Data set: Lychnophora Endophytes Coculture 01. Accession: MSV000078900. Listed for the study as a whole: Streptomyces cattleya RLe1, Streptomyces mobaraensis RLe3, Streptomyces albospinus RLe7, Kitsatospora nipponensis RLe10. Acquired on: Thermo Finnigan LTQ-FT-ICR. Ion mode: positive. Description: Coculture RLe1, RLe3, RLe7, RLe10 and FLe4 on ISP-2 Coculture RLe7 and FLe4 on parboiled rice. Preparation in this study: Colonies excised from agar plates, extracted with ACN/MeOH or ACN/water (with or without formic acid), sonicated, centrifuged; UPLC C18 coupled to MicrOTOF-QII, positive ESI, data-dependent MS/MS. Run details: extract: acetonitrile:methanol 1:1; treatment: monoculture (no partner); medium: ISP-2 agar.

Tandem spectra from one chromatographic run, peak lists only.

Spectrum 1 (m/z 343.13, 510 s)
332.2411 12
327.2306 36
326.2679 100
325.2537 69
324.1828 46
323.1485 18
312.9344 12
281.1581 14
263.1165 13
251.9961 9
229.1142 10
213.0881 15
210.0398 11
118.1482 9

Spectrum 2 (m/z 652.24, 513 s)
636.2174 18
635.2836 22
634.3044 57
633.2612 56
632.2173 64
610.6357 20
605.0470 20
601.8281 78
562.7815 100
561.2147 23
560.1870 24
537.2740 21
471.1321 42
470.4351 23

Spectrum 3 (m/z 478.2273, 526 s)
462.1787 42
461.2409 61
460.1799 100
459.2408 38
450.2383 30
447.2691 35
446.2439 38
418.2016 30
370.1151 43
358.1165 54
302.1368 32
183.1829 34
181.1713 35
167.0345 54

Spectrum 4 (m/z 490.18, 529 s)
473.2244 11
472.1829 33
471.1508 44
470.1356 100
453.1722 16
452.1633 65
428.1845 13
399.2220 5
398.3805 5
373.1312 6
338.8104 5
309.0777 6
148.1253 28
147.0862 7

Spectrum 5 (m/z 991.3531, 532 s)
829.9307 8
828.9412 21
828.3367 6
812.9825 5
811.8665 28
810.7855 100
666.8113 12
649.8713 15
648.8814 47
648.2659 11
487.8360 6
486.8977 25
486.2201 6
325.0063 13

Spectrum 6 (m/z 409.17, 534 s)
393.3462 100
392.3368 40
391.1842 51
390.1372 56
389.1295 29
376.3161 24
367.3302 25
350.1297 16
348.9280 61
348.2599 14
338.3206 24
318.1982 13
289.0413 31
128.1032 75

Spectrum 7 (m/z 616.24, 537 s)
600.1844 27
599.1984 100
598.1970 30
597.2089 13
596.2296 18
583.3249 5
582.2175 10
581.1969 4
524.5026 6
485.1547 7
484.1322 28
478.2459 8
443.3259 8
304.0794 19

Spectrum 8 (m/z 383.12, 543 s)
366.3064 5
365.1523 10
364.0932 7
363.1234 11
338.1407 3
337.1851 14
269.1494 5
252.1122 4
251.1253 7
202.9946 100
201.0759 12
155.1161 3

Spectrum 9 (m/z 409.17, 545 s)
393.3329 100
392.1414 37
391.1298 51
390.1482 55
389.1187 32
376.3182 21
367.3858 20
363.1015 10
350.2529 20
348.9773 46
348.2812 21
338.3207 27
289.0548 26
128.0203 73

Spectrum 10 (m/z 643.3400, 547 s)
626.2708 14
625.3054 9
624.2928 10
623.2245 6
612.3325 53
611.3180 39
610.3339 100
609.5074 14
602.9358 4
543.3495 4
461.2943 3

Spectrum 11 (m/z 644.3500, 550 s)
627.3115 6
626.3020 13
625.3314 9
624.2947 10
613.2972 17
612.3233 51
611.3130 34
610.2883 100
543.3205 4

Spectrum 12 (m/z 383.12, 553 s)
366.2996 3
365.2649 10
364.1323 7
363.1157 11
338.2672 4
337.1876 12
269.1391 4
252.1862 3
251.1133 8
203.0348 100
201.0591 14
155.0350 4

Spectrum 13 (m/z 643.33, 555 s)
626.3137 12
625.2399 8
624.2641 11
623.1777 6
612.3276 50
611.3359 31
610.3702 100
609.3464 9
602.9170 3
543.3956 3
461.3041 3

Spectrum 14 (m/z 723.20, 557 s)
706.2427 27
705.2731 74
704.2996 71
703.2166 100
690.2618 58
631.4468 20
608.2810 23
607.2153 28
579.3612 23
563.2944 19
550.6208 22
381.1744 79
365.2203 34
323.1832 46

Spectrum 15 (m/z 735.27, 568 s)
719.2457 5
718.2466 6
717.2067 14
716.2396 10
715.2512 22
623.2321 6
511.2075 5
510.1873 23
509.1537 100
492.1938 3
491.1738 14

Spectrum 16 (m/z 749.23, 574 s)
733.2755 89
732.2719 70
731.2732 89
730.3025 56
729.3051 65
687.2745 30
669.2080 53
660.3285 46
658.4342 36
657.4636 34
634.2407 30
588.2886 52
579.1699 32
509.1934 100

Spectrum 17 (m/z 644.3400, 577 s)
627.3110 7
626.3155 13
625.2976 7
624.3098 9
613.3344 16
612.3297 52
611.3239 36
610.2868 100
602.8656 4
543.3312 3
461.2311 3

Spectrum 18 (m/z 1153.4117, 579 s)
991.9315 6
990.8646 26
973.9236 23
972.9314 100
972.2388 14
828.8099 19
811.9374 12
810.9133 64
810.2111 12
666.7700 7
648.8553 37
648.1304 5
486.8036 24
324.9792 11

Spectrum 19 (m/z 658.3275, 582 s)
642.3293 4
641.3160 5
640.3083 7
629.3048 12
628.2952 39
627.3064 32
626.3142 100
477.2250 3

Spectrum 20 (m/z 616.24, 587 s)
600.2115 28
599.2258 100
598.2178 32
597.2374 13
596.2472 20
583.2892 6
582.2518 12
524.3307 8
485.1191 7
484.1381 22
480.3523 4
478.2459 7
443.3125 10
304.1024 19

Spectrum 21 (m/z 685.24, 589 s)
668.3030 21
667.3041 36
666.2408 35
665.2087 31
652.2938 29
651.2631 71
648.8384 88
648.1857 31
640.1992 31
639.1639 100
515.2016 85
486.7759 68
434.2650 51
324.9436 22

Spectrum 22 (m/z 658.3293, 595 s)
642.3076 4
641.3028 4
640.2419 7
629.3232 12
628.3149 41
627.3262 34
626.3206 100
477.2947 3

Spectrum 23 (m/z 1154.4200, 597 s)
991.8665 5
990.9305 18
973.8766 22
972.7877 100
828.8112 17
811.8672 11
810.9215 52
810.2854 15
666.8174 5
649.8654 6
648.8685 28
648.2599 7
486.7356 24
324.9973 11

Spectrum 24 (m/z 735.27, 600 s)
719.2568 5
718.2426 5
717.2129 14
716.2473 11
715.2406 24
623.2305 7
511.1596 7
510.2066 21
509.1811 100
492.1985 4
491.1700 12
